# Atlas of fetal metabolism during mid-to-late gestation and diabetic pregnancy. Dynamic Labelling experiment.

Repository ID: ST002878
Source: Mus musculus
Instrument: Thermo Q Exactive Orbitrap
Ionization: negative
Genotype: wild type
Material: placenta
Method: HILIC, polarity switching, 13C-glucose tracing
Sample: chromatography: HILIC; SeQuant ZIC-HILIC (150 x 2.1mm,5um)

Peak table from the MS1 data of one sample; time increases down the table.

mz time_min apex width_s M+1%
177.9300 15.97 5.0e5 17 -
254.8707 15.97 4.3e5 17 -
298.8604 15.97 3.9e5 14 -
357.7931 15.97 3.8e5 14 -
474.7277 15.97 3.5e5 21 -
436.7720 15.97 3.2e5 14 -
210.8807 15.97 3.0e5 17 -
240.8564 15.97 2.9e5 17 -
141.9721 15.97 2.8e5 21 -
568.6495 15.97 2.4e5 17 -
74.9664 15.97 2.3e5 21 -
97.9823 15.97 2.2e5 21 -
650.5951 15.97 2.2e5 17 -
398.7904 16.20 2.8e5 17 -
480.7359 16.20 2.5e5 14 -
342.8242 16.26 4.5e5 14 -
382.8167 16.26 2.8e5 17 -
464.7618 16.26 2.2e5 14 -
204.9121 16.32 8.9e5 28 2
260.8789 16.32 5.0e5 17 -
326.8504 16.32 4.5e5 17 -
244.9048 16.38 6.2e5 35 2
366.8426 16.38 2.8e5 21 -
432.8140 16.38 2.2e5 17 -
310.8767 16.43 4.6e5 42 3
350.8689 16.43 3.4e5 45 4
416.8402 16.43 2.7e5 38 5
334.8952 16.73 4.5e5 80 4
188.9381 16.73 4.5e5 128 2
122.9662 16.73 3.6e5 192 -
400.8665 16.73 2.9e5 73 6
140.9767 16.73 2.5e5 196 -
206.9488 16.73 2.1e5 138 -
228.9309 16.78 9.9e5 121 -
162.9589 16.78 7.8e5 128 1
294.9027 16.78 3.6e5 111 -
194.9047 19.58 6.0e5 80 -
116.9272 19.64 7.3e5 90 -
94.9916 20.85 9.9e5 223 -
314.8850 20.85 3.4e5 328 -
94.9916 21.07 1.0e6 13 -
94.9916 21.74 1.1e6 40 -
154.9584 22.07 5.4e5 287 -
328.9240 22.18 6.2e5 246 15
250.9468 22.18 5.8e5 270 -
406.9010 22.18 4.7e5 63 20
254.9183 22.18 3.9e5 335 -
172.9690 22.29 3.0e5 281 -
120.9709 22.29 2.4e5 332 -
94.9916 22.40 1.1e6 67 -
162.9589 22.90 3.3e5 30 -
255.2321 23.01 1.7e6 16 16
235.1204 23.01 1.7e6 13 13
172.9566 23.01 1.2e6 23 -
283.2634 23.01 1.1e6 16 20
154.9460 23.01 8.5e5 23 -
194.9046 23.01 5.2e5 16 -
292.1910 23.01 3.0e5 13 21
221.1536 23.01 2.5e5 16 -
232.9236 23.01 2.3e5 20 -
148.9511 23.07 5.0e5 13 -
311.1677 23.07 2.3e5 16 21
291.1992 23.07 2.2e5 13 -
277.1834 23.07 2.1e5 13 15
170.9955 23.12 5.4e5 26 4
336.3261 23.12 2.3e5 13 24
94.9793 23.18 2.4e6 404 -
205.1586 23.18 3.1e5 13 -
94.9792 23.39 2.5e6 46 -
76.9686 23.39 5.4e5 1151 -
135.9437 23.45 4.1e5 103 -
94.9793 24.06 2.0e6 13 -
94.9793 26.68 1.1e6 17 -
